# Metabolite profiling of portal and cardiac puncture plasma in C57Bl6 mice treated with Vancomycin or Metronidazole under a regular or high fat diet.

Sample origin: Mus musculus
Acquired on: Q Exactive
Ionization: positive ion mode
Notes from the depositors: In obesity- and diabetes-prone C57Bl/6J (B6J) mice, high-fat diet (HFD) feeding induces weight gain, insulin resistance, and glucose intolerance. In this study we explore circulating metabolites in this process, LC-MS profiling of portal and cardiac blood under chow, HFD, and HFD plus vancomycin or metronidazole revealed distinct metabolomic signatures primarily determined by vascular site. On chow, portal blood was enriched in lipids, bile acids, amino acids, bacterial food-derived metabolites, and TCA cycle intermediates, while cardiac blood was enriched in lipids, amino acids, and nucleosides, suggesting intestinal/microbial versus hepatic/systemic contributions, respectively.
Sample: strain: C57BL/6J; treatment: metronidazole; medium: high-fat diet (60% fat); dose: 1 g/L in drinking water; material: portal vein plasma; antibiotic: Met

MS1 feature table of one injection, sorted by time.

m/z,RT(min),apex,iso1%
274.089,6.13,5.2e5,15
254.210,6.13,3.5e5,16
300.287,6.13,3.5e5,18
206.080,6.13,3.2e5,-
477.167,6.13,3.1e5,22
517.302,6.14,2.8e5,-
173.106,6.14,1.6e6,11
136.075,6.14,2.7e5,-
217.103,6.14,2.2e5,-
175.125,6.14,2.0e5,-
224.110,6.15,4.3e5,-
173.077,6.15,3.5e5,-
521.254,6.15,1.9e5,26
516.299,6.15,1.1e6,-
124.086,6.15,4.5e5,7
101.070,6.15,4.5e5,-
171.185,6.15,3.8e5,-
292.225,6.16,2.3e5,20
102.127,6.16,1.0e6,-
132.076,6.16,2.5e5,-
167.153,6.16,1.8e5,-
114.066,6.16,1.7e5,-
544.330,6.16,1.7e5,-
276.197,6.17,2.2e5,-
203.051,6.17,2.0e5,-
221.044,6.17,1.8e5,-
124.075,6.17,4.6e5,9
144.174,6.18,1.9e5,-
123.091,6.18,1.7e5,-
365.102,6.19,1.3e6,13
274.181,6.19,9.4e5,16
474.202,6.19,6.1e5,34
132.047,6.19,2.2e5,-
604.350,6.19,1.8e5,-
86.059,6.19,7.2e5,-
79.023,6.19,3.1e5,-
344.124,6.19,2.3e5,-
232.062,6.19,1.5e6,-
204.090,6.19,6.0e5,-
255.078,6.19,5.4e5,-
286.153,6.19,4.9e5,-
353.097,6.19,3.5e5,-
156.056,6.19,3.5e5,-
131.059,6.19,3.0e5,-
205.060,6.20,1.1e6,-
204.085,6.20,8.9e5,-
354.135,6.20,6.8e5,-
248.073,6.20,4.1e5,-
78.045,6.20,2.7e5,-
343.121,6.20,2.0e6,-
189.122,6.20,8.2e5,-
247.079,6.20,7.4e5,-
369.381,6.21,7.8e5,-
105.064,6.21,1.1e6,-
230.043,6.22,1.4e6,-
78.045,6.22,1.9e6,-
91.053,6.22,1.4e6,-
246.071,6.22,1.2e6,-
204.355,6.22,6.4e5,-
118.064,6.23,2.2e6,-
639.782,6.23,1.8e6,-
144.080,6.23,1.8e6,-
159.943,6.23,1.8e6,-
123.060,6.24,8.6e5,-
282.061,6.24,7.6e5,-
533.211,6.24,7.0e5,-
77.037,6.24,2.2e6,-
78.045,6.24,1.9e6,-
639.771,6.24,1.8e6,-
77.036,6.24,7.5e5,-
331.066,6.25,1.8e6,-
159.941,6.25,1.7e6,-
208.042,6.25,1.6e6,-
120.056,6.25,8.5e5,-
454.075,6.26,2.2e6,-
107.049,6.26,6.2e5,-
127.018,6.28,1.2e6,-
354.135,6.28,6.5e5,-
639.783,6.28,6.3e5,-
108.011,6.29,2.5e6,-
376.048,6.29,2.5e6,-
398.030,6.29,1.8e6,-
523.045,6.29,1.1e6,-
130.158,6.29,1.0e6,-
773.068,6.29,6.9e5,-
83.060,6.29,5.4e5,-
378.044,6.29,3.2e5,-
127.021,6.29,2.2e6,-
158.026,6.29,9.2e5,-
143.048,6.29,7.3e5,-
626.076,6.30,2.1e6,-
149.999,6.30,4.9e5,-
628.072,6.30,4.8e5,-
252.033,6.30,3.9e5,-
128.025,6.30,1.9e6,-
527.293,6.30,7.3e5,-
273.017,6.30,6.4e5,-
146.980,6.30,6.2e5,-
167.048,6.31,2.7e6,-
80.024,6.31,5.9e5,-
